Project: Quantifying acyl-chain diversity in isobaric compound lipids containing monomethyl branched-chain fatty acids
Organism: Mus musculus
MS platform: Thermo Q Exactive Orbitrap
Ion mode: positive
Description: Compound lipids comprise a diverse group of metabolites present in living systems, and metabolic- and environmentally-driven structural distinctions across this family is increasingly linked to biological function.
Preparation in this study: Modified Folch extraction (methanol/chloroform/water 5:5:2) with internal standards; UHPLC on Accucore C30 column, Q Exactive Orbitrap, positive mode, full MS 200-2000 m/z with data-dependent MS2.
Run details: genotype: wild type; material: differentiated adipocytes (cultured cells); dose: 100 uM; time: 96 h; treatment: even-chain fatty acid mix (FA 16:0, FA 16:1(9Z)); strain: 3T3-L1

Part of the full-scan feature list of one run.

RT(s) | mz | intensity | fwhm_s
1526 | 832.7431 | 3.1e6 | 6
1526 | 858.7601 | 1.3e6 | 6
1527 | 1679.5030 | 3.9e6 | 4
1527 | 869.6973 | 3.7e6 | 7
1527 | 1684.4586 | 3.3e6 | 6
1527 | 829.7970 | 1.7e6 | 5
1528 | 212.1909 | 2.2e6 | 8
1529 | 831.7422 | 3.6e6 | 8
1529 | 910.7844 | 1.8e6 | 7
1529 | 1659.4480 | 3.3e6 | 9
1529 | 313.2729 | 1.4e6 | 13
1529 | 935.8732 | 1.2e6 | 6
1529 | 212.4417 | 1.2e6 | 8
1530 | 1653.4885 | 3.9e6 | 9
1530 | 805.7252 | 2.0e6 | 7
1531 | 205.6870 | 2.5e6 | 9
1531 | 205.9378 | 1.2e6 | 10
1533 | 822.8800 | 3.6e6 | 7
1533 | 1658.4433 | 2.8e6 | 8
1533 | 535.4714 | 1.3e6 | 6
1534 | 843.6828 | 3.0e6 | 13
1534 | 1601.4562 | 2.8e6 | 6
1534 | 792.7427 | 2.3e6 | 8
1534 | 521.4923 | 1.3e6 | 12
1534 | 884.8273 | 1.2e6 | 6
1534 | 925.8012 | 1.2e6 | 8
1534 | 1632.4281 | 4.3e6 | 11
1536 | 766.7268 | 1.2e6 | 9
1536 | 522.4952 | 9.2e5 | 6
1537 | 829.7146 | 4.2e6 | 13
1537 | 547.4714 | 3.5e6 | 13
1537 | 1606.4124 | 2.5e6 | 8
1537 | 1685.4644 | 1.0e6 | 8
1537 | 793.7481 | 8.3e5 | 7
1537 | 856.7335 | 4.6e5 | 7
1538 | 881.7456 | 1.3e6 | 7
1538 | 854.8055 | 1.3e6 | 8
1538 | 760.5834 | 1.1e6 | 6
1539 | 882.8386 | 1.1e6 | 8
1540 | 899.7874 | 2.1e6 | 8
1540 | 732.5519 | 1.1e6 | 7
1540 | 1684.4587 | 8.3e5 | 7
1540 | 767.7307 | 6.1e5 | 8
1540 | 495.4761 | 6.1e5 | 9
1540 | 781.7081 | 4.2e5 | 5
1540 | 806.7209 | 3.6e6 | 4
1540 | 792.7069 | 2.7e6 | 5
1540 | 778.7265 | 2.1e6 | 9
1540 | 521.4558 | 1.6e6 | 11
1540 | 1646.4452 | 1.1e6 | 4
1540 | 782.7216 | 8.8e5 | 5
1540 | 908.8065 | 8.3e5 | 9
1540 | 601.5183 | 6.2e5 | 3
1540 | 523.5066 | 5.7e5 | 7
1540 | 764.5731 | 5.4e5 | 9
1540 | 848.8777 | 5.4e5 | 4
1540 | 1620.4249 | 5.0e5 | 3
1540 | 790.6908 | 4.7e5 | 4
1541 | 938.8147 | 1.5e6 | 8
1541 | 565.5183 | 1.4e6 | 9
1541 | 843.7306 | 1.3e6 | 4
1541 | 1672.4594 | 7.9e5 | 6
1541 | 240.2679 | 5.3e5 | 9
1541 | 895.7143 | 4.7e5 | 4
1541 | 448.3497 | 4.6e5 | 15
1542 | 905.7567 | 1.7e6 | 9
1542 | 917.7573 | 7.4e5 | 7
1542 | 837.6895 | 5.8e5 | 3
1542 | 896.7641 | 5.2e5 | 6
1542 | 1698.4765 | 5.0e5 | 8
1543 | 413.2654 | 9.1e5 | 8
1543 | 909.8091 | 4.1e5 | 5
1543 | 873.7733 | 3.9e5 | 7
1544 | 436.3413 | 2.5e6 | 10
1544 | 465.3761 | 1.6e6 | 10
1544 | 493.4075 | 1.0e6 | 13
1544 | 887.7448 | 8.8e5 | 5
1544 | 566.5215 | 5.6e5 | 10
1544 | 831.7616 | 4.1e5 | 5
1544 | 942.8450 | 4.0e5 | 5
1545 | 944.8630 | 4.1e6 | 11
1545 | 972.8937 | 3.5e6 | 7
1545 | 479.3917 | 2.7e6 | 15
1545 | 930.8468 | 2.7e6 | 13
1545 | 450.3571 | 1.4e6 | 10
1545 | 909.7299 | 1.1e6 | 7
1545 | 815.7095 | 1.0e6 | 5
1545 | 929.8284 | 7.9e5 | 13
1545 | 956.8610 | 7.5e5 | 7
1545 | 891.7389 | 7.1e5 | 6
1545 | 889.7124 | 6.6e5 | 4
1546 | 603.5335 | 2.7e6 | 9
1546 | 950.8149 | 1.9e6 | 7
1546 | 1738.5029 | 7.8e5 | 5
1546 | 611.5391 | 4.8e5 | 7
1546 | 856.7748 | 2.2e6 | 7
1546 | 952.8287 | 1.6e6 | 9
1548 | 1712.4909 | 2.9e6 | 6
1548 | 883.7144 | 2.7e6 | 9
1548 | 894.7908 | 1.8e6 | 9
1548 | 1709.5390 | 5.6e5 | 5
1549 | 561.5233 | 2.8e6 | 7
1549 | 215.6948 | 8.1e5 | 9
1549 | 931.7704 | 7.1e5 | 10
1549 | 215.9456 | 4.7e5 | 8
1550 | 832.7747 | 3.6e6 | 8
1550 | 862.7152 | 2.5e6 | 8
1550 | 862.6729 | 1.6e6 | 8
1551 | 1686.4756 | 3.6e6 | 7
1551 | 591.5343 | 3.0e6 | 9
1551 | 924.8001 | 2.9e6 | 6
1551 | 1681.5193 | 1.6e6 | 5
1551 | 845.7578 | 1.6e6 | 7
1551 | 858.7845 | 4.1e5 | 10
1552 | 868.7749 | 3.0e6 | 7
1552 | 1655.5037 | 2.2e6 | 7
1552 | 523.5071 | 7.9e5 | 8
1552 | 371.1004 | 7.0e5 | 18
1552 | 209.3186 | 3.9e5 | 3
1552 | 533.4920 | 1.8e6 | 10
1552 | 819.7443 | 1.3e6 | 4
1552 | 209.1909 | 1.2e6 | 9
1552 | 209.4417 | 5.9e5 | 9
1553 | 857.6984 | 3.7e6 | 8
1553 | 970.8784 | 5.9e5 | 17
1554 | 836.8990 | 1.7e6 | 9
1554 | 906.7562 | 7.6e5 | 9
1555 | 1629.4872 | 1.7e6 | 6
1555 | 789.7330 | 1.7e6 | 8
1556 | 841.7874 | 1.2e6 | 11
1556 | 859.7018 | 9.1e5 | 9
1557 | 854.8061 | 1.6e6 | 10
1557 | 547.4711 | 1.4e6 | 13
1557 | 1604.4767 | 1.3e6 | 5
1557 | 202.6870 | 6.4e5 | 9
1557 | 844.7729 | 4.6e5 | 16
1557 | 1634.4452 | 3.6e6 | 8
1557 | 1608.4285 | 2.6e6 | 8
1557 | 879.7413 | 1.4e6 | 8
1557 | 523.4716 | 1.4e6 | 9
1558 | 831.6838 | 2.1e6 | 9
1558 | 810.6514 | 1.4e6 | 4
1558 | 763.7156 | 1.0e6 | 9
1558 | 561.4869 | 9.2e5 | 17
1559 | 521.4921 | 9.8e5 | 9
1559 | 508.4798 | 6.5e5 | 9
1560 | 883.7951 | 4.5e5 | 11
1560 | 764.5732 | 4.1e5 | 10
1561 | 509.4921 | 4.1e6 | 9
1561 | 818.7586 | 2.2e6 | 9
1561 | 521.4555 | 9.1e5 | 9
1561 | 785.6986 | 6.1e5 | 6
1561 | 857.7804 | 5.7e5 | 5
1561 | 448.3496 | 4.9e5 | 13
1562 | 535.4725 | 2.1e6 | 12
1562 | 1675.4774 | 5.1e5 | 7
1562 | 1648.4544 | 4.9e5 | 5
1562 | 240.2679 | 3.9e5 | 6
1563 | 792.7430 | 3.8e6 | 7
1563 | 952.8313 | 2.6e6 | 7
1563 | 808.7372 | 2.4e6 | 9
1563 | 450.3570 | 1.6e6 | 12
1563 | 507.4763 | 1.3e6 | 12
1563 | 754.7272 | 1.2e6 | 6
1563 | 931.7736 | 9.6e5 | 9
1563 | 940.8310 | 8.3e5 | 8
1563 | 1700.4939 | 6.8e5 | 4
1563 | 481.4605 | 6.8e5 | 8
1563 | 832.7373 | 6.6e5 | 10
1563 | 919.7708 | 5.0e5 | 5
1563 | 261.1478 | 5.0e5 | 35
1563 | 495.4762 | 4.7e5 | 5
1563 | 853.7268 | 4.6e5 | 9
1563 | 750.5572 | 4.2e5 | 10
1563 | 827.7092 | 4.1e5 | 9
1563 | 492.4039 | 3.8e6 | 11
1563 | 436.3414 | 2.8e6 | 11
1563 | 537.5214 | 1.2e6 | 6
1563 | 413.2654 | 1.1e6 | 7
1563 | 856.7780 | 7.4e5 | 6
1563 | 934.8217 | 6.6e5 | 5
1563 | 942.8439 | 6.5e5 | 9
1563 | 1073.9487 | 5.1e5 | 6
1564 | 923.7456 | 1.6e6 | 7
1564 | 850.6990 | 4.8e5 | 4
1565 | 958.8783 | 4.0e6 | 9
1565 | 986.9098 | 3.7e6 | 8
1565 | 944.8627 | 3.3e6 | 8
1565 | 766.7285 | 4.4e5 | 4
1566 | 896.8061 | 1.8e6 | 8
1566 | 829.7244 | 8.0e5 | 9
1566 | 1792.5522 | 6.9e5 | 5
1566 | 943.8467 | 5.7e5 | 10
1566 | 549.5229 | 4.9e5 | 8
1566 | 886.7912 | 4.0e5 | 7
1567 | 1766.5394 | 1.7e6 | 4
1567 | 905.7543 | 9.4e5 | 7
1567 | 984.8950 | 5.4e5 | 6
1567 | 970.8800 | 5.0e5 | 7
1567 | 957.8658 | 3.9e5 | 5
